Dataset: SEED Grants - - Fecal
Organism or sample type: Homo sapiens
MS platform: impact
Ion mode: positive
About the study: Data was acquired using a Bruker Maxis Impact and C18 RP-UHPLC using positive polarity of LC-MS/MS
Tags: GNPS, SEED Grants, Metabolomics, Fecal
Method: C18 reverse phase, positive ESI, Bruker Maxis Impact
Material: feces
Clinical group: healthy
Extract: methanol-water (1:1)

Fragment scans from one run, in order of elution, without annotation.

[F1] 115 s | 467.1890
strong, >33%: 467.188
medium, 8-33%: 233.079 261.110 267.159
weak, <8%: 237.108 267.053 287.131

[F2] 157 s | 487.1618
strong, >33%: 209.079 301.074
medium, 8-33%: 302.076
weak, <8%: 210.082 226.026 241.141 267.121 303.071

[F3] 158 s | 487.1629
strong, >33%: 209.079 301.073
medium, 8-33%: 302.076
weak, <8%: 210.082 226.026 303.072

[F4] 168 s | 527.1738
strong, >33%: 283.152 527.171
medium, 8-33%: 265.107 265.141 267.124 267.157 281.137 284.156 329.086 465.174

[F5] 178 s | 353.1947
strong, >33%: 351.178 353.194
medium, 8-33%: 227.104 231.055 249.063 305.092 351.149
weak, <8%: 205.092 213.047 261.103

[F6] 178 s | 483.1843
strong, >33%: 137.060 267.158 271.116 307.115 307.153 483.185
medium, 8-33%: 239.124 241.105 309.132 311.149

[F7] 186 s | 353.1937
strong, >33%: 353.194
medium, 8-33%: 167.070 351.178
weak, <8%: 98.974 116.986 158.997 177.006 219.104 233.071 351.148

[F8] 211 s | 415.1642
strong, >33%: 245.070 263.081
medium, 8-33%: 173.060 205.087 217.086 227.059 246.073 264.084
weak, <8%: 167.070 209.049

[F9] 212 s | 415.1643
strong, >33%: 227.060 245.070 263.081
medium, 8-33%: 246.074 264.084
weak, <8%: 189.044 209.049 228.063 281.092 415.164

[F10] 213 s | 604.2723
strong, >33%: 263.081 415.165
medium, 8-33%: 227.059 245.070 416.168
weak, <8%: 246.074 264.085 281.091 417.169 433.175

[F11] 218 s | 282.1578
strong, >33%: 107.049 133.065
medium, 8-33%: 98.976 108.052 145.066 147.081 187.114 225.043
weak, <8%: 105.070 116.987

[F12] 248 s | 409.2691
strong, >33%: 219.150 237.160
medium, 8-33%: 191.154 238.164 251.126 407.206 409.267
weak, <8%: 220.151 265.143 293.137

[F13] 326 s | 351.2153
strong, >33%: 349.198 351.215
medium, 8-33%: 335.192
weak, <8%: 79.056 109.100 119.083 131.087 161.096 245.066 333.199

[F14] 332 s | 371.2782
strong, >33%: 371.278
medium, 8-33%: 109.102 121.101 125.097 147.044 369.259
weak, <8%: 95.086 107.086 151.111 357.282

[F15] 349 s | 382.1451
strong, >33%: 213.038
medium, 8-33%: 123.117 192.141 195.006 214.045 293.210 335.147 355.183 379.249
weak, <8%: 125.096

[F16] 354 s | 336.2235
strong, >33%: 105.034 106.038 149.062 215.023 334.210 336.224
medium, 8-33%: 133.066 150.063 151.063 179.007

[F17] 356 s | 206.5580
strong, >33%: 105.034 179.003 197.012
medium, 8-33%: 77.039 95.049 160.992
weak, <8%: 117.001 150.984 161.994 201.008

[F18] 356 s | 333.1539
strong, >33%: 105.034 149.060
medium, 8-33%: 150.064
weak, <8%: 106.038 179.002 197.013 215.024

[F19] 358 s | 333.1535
strong, >33%: 105.034 149.060
medium, 8-33%: 150.064
weak, <8%: 106.038 179.002 197.013 215.023

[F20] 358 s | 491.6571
strong, >33%: 105.034 149.060 334.098
medium, 8-33%: 215.024 285.065 335.100 371.082 389.091 475.108 476.111

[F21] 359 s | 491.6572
strong, >33%: 105.034 149.061 334.098 475.108
medium, 8-33%: 215.024 285.066 335.100 371.081 389.092 476.111

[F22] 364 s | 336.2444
strong, >33%: 105.034 133.101 149.061 150.066 151.066
medium, 8-33%: 109.103 215.028 245.069 247.087 263.081

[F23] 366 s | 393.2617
strong, >33%: 393.264
medium, 8-33%: 107.084 201.150 202.154 227.128 228.133 245.072 263.079 391.246
weak, <8%: 97.102

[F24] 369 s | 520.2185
strong, >33%: 149.060
medium, 8-33%: 105.034 150.063 184.073 517.308
weak, <8%: 193.087 275.126 337.129 517.366 518.317

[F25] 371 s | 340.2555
strong, >33%: 105.034 163.076 338.109 338.240 340.252
medium, 8-33%: 93.069 107.084 155.107 209.158 247.084

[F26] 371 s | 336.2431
strong, >33%: 93.073 95.087 105.035 109.102 133.102 147.116 149.058 149.095 247.081 261.103

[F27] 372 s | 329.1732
strong, >33%: 149.060
medium, 8-33%: 105.036 295.228 329.173
weak, <8%: 95.052 95.086 97.065 137.099 149.014 245.070

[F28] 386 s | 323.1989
strong, >33%: 137.000 223.078
medium, 8-33%: 109.006 155.011 167.085 179.085 195.081
weak, <8%: 81.072 95.088 251.072

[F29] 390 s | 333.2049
strong, >33%: 149.060
medium, 8-33%: 105.034 333.203
weak, <8%: 150.063 215.025 245.074 247.093 317.178 330.342 331.212

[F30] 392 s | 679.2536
strong, >33%: 337.106 365.138
medium, 8-33%: 338.109 366.141
weak, <8%: 335.194 335.221 339.112 676.407 677.350 677.417

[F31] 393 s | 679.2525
strong, >33%: 337.106 365.137
medium, 8-33%: 338.109 366.142 676.406 676.907 677.408
weak, <8%: 335.221 339.111 367.142

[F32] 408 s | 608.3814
strong, >33%: 133.088 605.432 606.435
medium, 8-33%: 89.061 177.115 247.210 317.215 407.210 451.237 495.264

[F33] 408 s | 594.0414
strong, >33%: 89.061 133.089 144.079 166.093 177.115 247.209 407.211 451.235 495.265 591.414

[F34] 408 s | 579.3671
strong, >33%: 89.061 121.067 133.088 144.079 177.116 247.210 407.211 451.237 577.337
medium, 8-33%: 495.264

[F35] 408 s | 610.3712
strong, >33%: 610.369
medium, 8-33%: 133.088 144.080 177.115 317.214 407.211 451.237 608.026 608.365
weak, <8%: 247.210

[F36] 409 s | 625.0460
strong, >33%: 622.038
medium, 8-33%: 540.014 623.040 625.044
weak, <8%: 477.996 558.023

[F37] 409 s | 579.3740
strong, >33%: 89.063 133.090 144.082 177.118 247.214 407.217 451.244 495.270
medium, 8-33%: 121.069 166.096

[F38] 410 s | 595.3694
strong, >33%: 595.368
medium, 8-33%: 89.063 133.090 177.118 593.364 593.697
weak, <8%: 144.082 247.214 407.216 451.244

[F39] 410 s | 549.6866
strong, >33%: 89.063 121.069 133.090 177.118 247.214 291.242 407.217 451.244 495.271 547.384

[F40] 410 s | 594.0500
strong, >33%: 89.063 121.070 133.090 144.081 177.118 247.213 407.215 451.243 495.270 591.421

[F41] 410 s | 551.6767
strong, >33%: 551.674
medium, 8-33%: 89.063 133.090 177.118 247.213 407.217 451.245 549.335 549.668 550.002

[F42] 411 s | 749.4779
strong, >33%: 749.476
medium, 8-33%: 133.091
weak, <8%: 89.063 144.083 166.097 177.119 247.215 291.244 746.989 747.498

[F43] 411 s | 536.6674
strong, >33%: 534.662 536.668
medium, 8-33%: 89.063 133.091 247.215 407.218 451.247 534.360 534.860 534.996

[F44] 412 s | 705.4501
strong, >33%: 705.448
weak, <8%: 89.064 133.091 144.083 166.097 177.119 247.215 291.243 451.245 702.438

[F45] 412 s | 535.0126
strong, >33%: 89.064 121.070 133.091 144.082 177.119 247.215 407.220 451.248 495.276 532.377

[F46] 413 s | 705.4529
strong, >33%: 705.453
weak, <8%: 89.064 133.092 144.084 166.098 177.120 247.216 291.244 451.249 702.442

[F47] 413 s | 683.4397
strong, >33%: 683.438
weak, <8%: 89.064 133.092 144.084 177.120 247.217 291.244 407.221 451.249 680.430

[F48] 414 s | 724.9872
strong, >33%: 89.064 133.092 144.084 166.098 177.120 247.217 291.244 721.497
medium, 8-33%: 423.217 451.249

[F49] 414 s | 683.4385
strong, >33%: 683.438
weak, <8%: 89.064 133.091 144.083 166.098 177.120 247.216 291.244 407.220 680.428

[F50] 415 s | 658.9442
strong, >33%: 89.064 121.070 133.092 144.083 166.097 177.120 247.217 291.245 451.247
medium, 8-33%: 407.220

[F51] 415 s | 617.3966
strong, >33%: 617.395
weak, <8%: 89.064 133.092 177.120 247.216 291.244 451.248 540.027 614.387 614.889

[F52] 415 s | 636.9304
strong, >33%: 89.063 121.070 133.092 144.083 177.120 247.216 291.245 407.221 451.249 633.444

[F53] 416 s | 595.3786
strong, >33%: 595.378
weak, <8%: 89.063 133.091 144.082 177.119 247.216 407.219 451.247 592.369 592.871

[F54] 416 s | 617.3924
strong, >33%: 617.392
weak, <8%: 89.063 133.091 177.119 247.214 319.236 478.004 540.024 614.384 614.887

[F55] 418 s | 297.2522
strong, >33%: 95.089 169.129
medium, 8-33%: 81.073 93.073 109.105 123.121 135.121 155.149 170.132 183.144

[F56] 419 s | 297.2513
strong, >33%: 81.073 95.088 169.127 183.143
medium, 8-33%: 93.073 109.104 135.121 155.148 169.165 251.245

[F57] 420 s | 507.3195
strong, >33%: 507.325
medium, 8-33%: 133.090 211.101 504.314 505.325
weak, <8%: 89.063 121.068 177.117 451.242 504.820

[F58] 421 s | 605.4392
strong, >33%: 605.440
weak, <8%: 89.062 133.090 177.118 307.235 319.235 602.225 602.366 603.225 603.386

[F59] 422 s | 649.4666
strong, >33%: 649.467
weak, <8%: 133.091 177.118 337.115 369.182 371.185 646.407 646.910 647.412 647.907

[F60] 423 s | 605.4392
strong, >33%: 605.441
weak, <8%: 89.063 133.090 144.082 177.117 602.225 602.382 602.881 603.231 603.395

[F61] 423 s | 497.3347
strong, >33%: 497.334
weak, <8%: 89.063 133.090 144.080 177.117 241.223 477.310 494.328 494.828 495.324

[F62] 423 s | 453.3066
strong, >33%: 453.307
medium, 8-33%: 133.090 450.297
weak, <8%: 85.104 89.064 241.224 427.331 436.356 450.801 451.313

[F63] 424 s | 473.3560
strong, >33%: 473.359
weak, <8%: 89.063 133.090 177.118 381.328 427.334 471.310

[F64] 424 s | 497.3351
strong, >33%: 497.335
weak, <8%: 89.063 133.090 144.082 177.118 241.224 477.312 494.326 494.827 495.326

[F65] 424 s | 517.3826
strong, >33%: 517.386
weak, <8%: 85.104 89.062 133.090 144.081 177.118 227.134 333.196 375.212 515.339

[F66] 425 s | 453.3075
strong, >33%: 453.306
medium, 8-33%: 450.298 450.799
weak, <8%: 85.104 89.063 133.091 144.082 177.115 241.224 451.309

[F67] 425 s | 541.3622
strong, >33%: 541.362
weak, <8%: 85.105 89.063 133.090 144.082 177.118 241.224 538.353 538.853 539.365

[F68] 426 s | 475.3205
strong, >33%: 473.359 475.321
weak, <8%: 89.062 133.090 472.311 472.812

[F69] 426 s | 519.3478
strong, >33%: 517.386 519.348
weak, <8%: 89.063 133.090 144.082 177.117 516.339 516.842

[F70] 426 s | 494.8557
strong, >33%: 89.063 133.090 177.118 241.225
medium, 8-33%: 85.104 144.082 289.171 333.201 375.211 493.330

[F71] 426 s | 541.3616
strong, >33%: 541.362
weak, <8%: 85.104 89.063 133.090 144.082 177.118 241.223 538.352 538.854 539.363

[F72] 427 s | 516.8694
strong, >33%: 89.062 133.090 144.082 177.118 515.340
medium, 8-33%: 85.104 289.171 333.199 375.212 514.329

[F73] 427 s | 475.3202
strong, >33%: 473.358 475.320
medium, 8-33%: 472.312
weak, <8%: 85.103 89.063 133.090 144.082 177.117 419.235 472.813

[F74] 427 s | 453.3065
strong, >33%: 453.306
medium, 8-33%: 450.298 450.800
weak, <8%: 89.062 133.090 177.118 241.224 251.086 275.115 451.305

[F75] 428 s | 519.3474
strong, >33%: 519.347
medium, 8-33%: 517.385
weak, <8%: 89.063 133.089 144.082 177.117 333.201 375.208 516.338 516.840

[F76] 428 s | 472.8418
strong, >33%: 85.105 89.062 133.090 177.118 471.340
medium, 8-33%: 144.081 221.145 333.197 450.294 471.312

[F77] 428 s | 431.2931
strong, >33%: 429.330 431.292
medium, 8-33%: 428.284 428.784
weak, <8%: 89.063 133.090 251.088 271.212 277.103 406.266

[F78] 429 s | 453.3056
strong, >33%: 453.306
medium, 8-33%: 450.296 450.798
weak, <8%: 85.104 89.062 133.090 177.117 275.116 437.244 451.301

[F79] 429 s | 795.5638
strong, >33%: 795.564
weak, <8%: 133.089 793.548

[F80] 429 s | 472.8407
strong, >33%: 89.063 133.090 177.117
medium, 8-33%: 85.104 102.068 144.080 221.143 289.170 333.197 471.310

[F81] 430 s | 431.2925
strong, >33%: 429.330 431.293
medium, 8-33%: 89.062 133.090 428.282 428.784
weak, <8%: 207.060 233.077 251.087 277.104

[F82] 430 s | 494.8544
strong, >33%: 89.063 133.089 177.118
medium, 8-33%: 85.104 144.082 221.144 251.086 289.167 333.194 492.310

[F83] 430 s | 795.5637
strong, >33%: 795.564
weak, <8%: 133.090 793.549

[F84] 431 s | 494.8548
strong, >33%: 89.062 133.089 177.117
medium, 8-33%: 71.089 144.082 241.224 289.169 333.198 492.313 493.337

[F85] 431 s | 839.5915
strong, >33%: 839.591
weak, <8%: 89.062 133.089 835.641 836.640 837.577

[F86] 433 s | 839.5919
strong, >33%: 839.592
weak, <8%: 89.062 133.090 836.641 837.576

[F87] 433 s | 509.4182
strong, >33%: 89.062 133.089 177.118 507.342
medium, 8-33%: 71.088 85.104 283.183 327.210 333.198 377.225

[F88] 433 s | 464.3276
strong, >33%: 89.063 133.090 177.118
medium, 8-33%: 71.088 85.103 283.181 289.171 333.200 415.197 464.321

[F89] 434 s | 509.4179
strong, >33%: 89.063 133.090 177.116
medium, 8-33%: 71.089 85.104 134.092 144.080 221.144 333.197 507.340

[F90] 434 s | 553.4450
strong, >33%: 89.062 133.090 177.117
medium, 8-33%: 71.087 85.104 221.143 551.372
weak, <8%: 134.093 371.239 519.345

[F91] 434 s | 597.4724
strong, >33%: 89.062 133.090 177.117
medium, 8-33%: 85.104
weak, <8%: 127.151 134.093 221.143 415.265 563.878 595.398

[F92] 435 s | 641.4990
strong, >33%: 89.063 133.090 177.117
medium, 8-33%: 85.104 127.151 221.143 575.428
weak, <8%: 99.118 117.094 134.094

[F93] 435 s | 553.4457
strong, >33%: 89.062 133.090 177.117
medium, 8-33%: 71.088 85.104 221.142 519.348
weak, <8%: 134.092 371.243 551.366

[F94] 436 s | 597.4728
strong, >33%: 89.062 133.090 177.117
medium, 8-33%: 71.088 85.103 134.094
weak, <8%: 113.135 183.216 221.143 595.393

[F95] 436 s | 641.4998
strong, >33%: 89.062 133.090 177.117
medium, 8-33%: 85.103 221.144 575.427
weak, <8%: 117.093 127.152 183.216 270.324

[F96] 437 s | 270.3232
strong, >33%: 270.324
medium, 8-33%: 85.103
weak, <8%: 71.090 181.046 207.059 251.087

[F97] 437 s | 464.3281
strong, >33%: 89.063 133.090 177.117
medium, 8-33%: 71.087 85.104 165.096 283.184 289.171 333.199 450.372

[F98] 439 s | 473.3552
strong, >33%: 473.358
weak, <8%: 89.062 133.091 177.117 471.342

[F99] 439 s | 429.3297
strong, >33%: 429.330
weak, <8%: 89.063 133.090 207.059 251.088 406.269 427.316

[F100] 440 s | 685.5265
strong, >33%: 89.062 133.089 177.117
medium, 8-33%: 85.104 183.216 221.145 270.325 619.456
weak, <8%: 127.152 134.094
